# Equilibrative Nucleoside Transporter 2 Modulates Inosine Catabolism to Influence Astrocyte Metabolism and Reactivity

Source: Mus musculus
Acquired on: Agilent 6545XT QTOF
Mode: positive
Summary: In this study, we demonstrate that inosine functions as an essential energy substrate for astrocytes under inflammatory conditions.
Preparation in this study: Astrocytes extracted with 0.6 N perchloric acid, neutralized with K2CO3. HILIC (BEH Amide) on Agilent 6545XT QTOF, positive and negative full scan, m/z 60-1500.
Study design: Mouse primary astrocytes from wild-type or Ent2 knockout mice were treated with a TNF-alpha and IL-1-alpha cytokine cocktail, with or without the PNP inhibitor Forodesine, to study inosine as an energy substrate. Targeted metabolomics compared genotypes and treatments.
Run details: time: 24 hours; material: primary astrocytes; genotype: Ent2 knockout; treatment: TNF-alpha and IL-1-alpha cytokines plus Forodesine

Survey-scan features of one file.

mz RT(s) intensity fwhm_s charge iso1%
195.121 420 2.4e2 3 - -
216.226 421 7.5e2 65 - -
429.240 421 2.7e2 4 - -
152.070 422 4.1e2 59 - -
107.086 422 3.2e2 9 - -
129.102 423 4.0e2 12 - -
725.004 423 4.7e2 5 3 93
160.901 424 1.3e3 92 - -
142.122 424 2.7e2 4 - -
203.223 425 9.3e2 63 - -
239.115 427 5.0e2 4 - -
205.035 427 3.2e2 7 - -
153.138 427 3.1e2 9 - -
111.044 427 3.1e2 6 - -
121.040 427 3.0e2 6 - -
130.123 427 2.7e2 6 - -
124.076 427 2.6e2 3 - -
158.118 428 4.7e2 7 - -
109.064 428 4.7e2 2 - -
359.123 428 3.0e2 4 - -
113.115 429 3.8e2 15 - -
128.070 430 5.2e2 30 - -
183.101 430 2.5e2 4 - -
239.114 431 4.7e2 14 - -
107.086 432 3.5e2 10 - -
85.065 432 3.1e2 6 - -
726.650 433 8.8e2 4 - -
847.257 433 7.3e2 4 2 61
847.089 433 5.6e2 4 3 118
726.939 433 3.9e2 2 - -
129.102 433 3.5e2 3 - -
726.509 433 1.2e3 4 - -
726.364 433 1.1e3 4 - -
726.221 433 9.0e2 4 - -
635.694 433 6.6e2 3 - -
726.794 433 5.5e2 5 - -
635.820 433 4.0e2 4 - -
1016.705 433 3.9e2 3 - -
1016.506 433 3.8e2 3 - -
281.048 433 3.7e2 3 - -
1016.305 433 3.1e2 3 - -
847.591 434 5.5e2 4 - -
250.987 434 3.8e2 22 - -
421.329 435 2.7e2 5 - -
182.081 435 3.7e2 22 - -
55.054 436 4.2e2 18 - -
124.076 436 4.5e2 5 - -
141.091 437 2.9e2 3 - -
370.252 437 5.4e2 9 - -
103.086 438 5.5e2 81 - -
232.165 438 3.4e2 4 - -
119.087 439 2.6e2 4 - -
70.066 439 3.7e2 7 - -
123.116 439 3.5e2 12 - -
137.097 441 3.9e2 14 - -
155.070 441 3.7e2 6 - -
125.060 441 3.1e2 5 - -
125.071 441 3.2e2 14 - -
154.086 441 3.1e2 4 - -
79.054 442 4.8e2 30 - -
180.904 442 2.9e2 3 - -
218.185 443 3.9e2 36 - -
165.054 443 2.8e2 4 - -
205.035 443 3.4e2 11 - -
299.207 444 5.7e2 8 - -
109.064 444 4.5e2 25 - -
122.096 444 3.6e2 6 - -
251.982 445 3.1e2 26 - -
156.139 446 3.4e2 10 - -
152.070 446 3.1e2 18 - -
129.102 446 2.5e2 3 - -
706.369 446 6.6e2 4 - -
617.948 447 1.2e3 4 - -
617.822 447 9.2e2 4 2 76
705.938 447 7.6e2 4 - -
706.512 447 5.6e2 3 - -
337.141 447 2.3e2 5 - -
706.084 447 1.1e3 4 - -
618.074 447 1.0e3 5 - -
823.428 447 5.9e2 4 3 165
988.312 447 5.0e2 4 - -
988.110 447 4.5e2 3 - -
987.911 447 3.8e2 2 - -
706.226 448 1.1e3 4 - -
823.595 448 6.3e2 5 3 92
618.199 448 5.6e2 4 - -
70.065 448 3.8e2 14 - -
107.086 448 3.5e2 13 - -
617.698 448 3.4e2 2 - -
246.181 448 3.0e2 3 - -
112.077 448 2.9e2 3 - -
421.328 448 2.8e2 6 - -
123.055 448 2.7e2 4 - -
375.097 449 3.9e2 48 - -
195.123 449 2.8e2 5 - -
59.061 449 6.0e2 26 - -
84.045 449 3.2e2 8 - -
437.097 450 4.5e2 50 - -
105.954 450 3.2e2 17 - -
104.071 451 1.0e3 43 - -
113.115 451 3.9e2 4 - -
156.961 451 3.3e2 4 - -
111.044 451 3.1e2 13 - -
122.081 451 1.2e3 46 - -
201.102 451 1.0e3 83 - -
79.054 451 3.7e2 8 - -
212.095 451 2.9e2 6 - -
137.097 453 3.5e2 18 - -
364.202 453 3.9e2 3 - -
183.101 453 3.5e2 4 - -
125.071 454 3.5e2 6 - -
155.070 454 4.3e2 10 - -
482.270 455 9.8e2 9 - -
138.951 456 3.5e2 6 - -
716.074 456 6.5e2 5 - -
838.415 456 4.7e2 4 - -
869.920 456 4.2e2 3 - -
631.065 456 4.0e2 2 - -
871.743 456 3.7e2 3 - -
1001.696 457 1.2e3 3 1 82
715.500 457 1.1e3 3 - -
735.928 457 1.1e3 3 - -
735.785 457 1.0e3 3 - -
1029.694 457 9.6e2 3 - -
1005.694 457 8.9e2 3 - -
715.789 457 8.6e2 3 - -
834.245 457 8.4e2 3 3 130
1005.894 457 8.2e2 3 - -
716.359 457 8.2e2 4 - -
1247.120 457 7.5e2 3 - -
1013.495 457 7.3e2 3 1 98
1014.096 457 7.1e2 3 - -
730.937 457 6.7e2 3 - -
1030.492 457 6.4e2 3 1 50
626.940 457 6.3e2 5 - -
858.080 457 6.1e2 3 - -
718.641 457 6.0e2 4 - -
736.358 457 5.7e2 3 - -
1246.870 457 5.6e2 2 2 125
1000.692 457 5.6e2 2 - -
739.499 457 5.6e2 3 - -
1247.621 457 5.3e2 3 - -
624.569 457 5.2e2 5 - -
1009.498 457 5.0e2 3 1 73
837.915 457 4.9e2 2 3 151
1034.493 457 4.7e2 3 1 90
1009.696 457 4.5e2 3 - -
869.751 457 4.5e2 3 - -
1029.493 457 4.4e2 3 - -
733.497 457 4.2e2 2 - -
731.079 457 4.0e2 3 - -
1031.690 457 3.9e2 2 - -
855.412 457 3.8e2 3 - -
1071.464 457 3.7e2 3 - -
718.786 457 3.6e2 3 - -
1000.894 457 1.5e3 3 1 98
1002.496 457 1.5e3 4 - -
1001.496 457 1.4e3 4 - -
858.747 457 1.4e3 3 - -
624.317 457 1.3e3 5 - -
1030.094 457 1.3e3 3 - -
858.247 457 1.3e3 3 3 140
720.930 457 1.3e3 4 - -
1029.894 457 1.2e3 3 - -
840.917 457 1.1e3 3 3 123
721.504 457 1.1e3 3 - -
832.419 457 1.1e3 4 - -
713.648 457 1.1e3 3 - -
736.070 457 1.1e3 3 - -
715.356 457 9.9e2 4 - -
736.212 457 9.4e2 3 - -
1030.294 457 9.3e2 3 - -
724.645 457 9.2e2 3 - -
834.414 457 9.0e2 4 3 99
1014.296 457 8.9e2 2 - -
1009.298 457 8.7e2 2 - -
715.214 457 8.0e2 5 - -
1005.291 457 7.5e2 3 - -
1013.897 457 7.1e2 4 1 56
859.081 457 7.1e2 3 - -
725.076 457 7.0e2 3 - -
1241.122 457 6.7e2 4 - -
838.081 457 6.7e2 3 - -
715.933 457 6.5e2 4 - -
1013.695 457 6.5e2 3 - -
871.408 457 6.2e2 3 - -
720.788 457 5.8e2 2 1 59
1035.093 457 5.6e2 3 - -
852.426 457 5.6e2 2 - -
1034.691 457 5.3e2 3 - -
862.412 457 5.2e2 2 3 114
1009.097 457 5.1e2 3 1 64
840.750 457 5.1e2 2 - -
724.502 457 5.0e2 4 - -
1045.689 457 4.6e2 2 - -
1008.897 457 4.5e2 2 1 88
746.925 457 4.5e2 3 - -
844.746 457 4.4e2 3 3 161
875.742 457 4.4e2 2 - -
739.644 457 4.3e2 3 - -
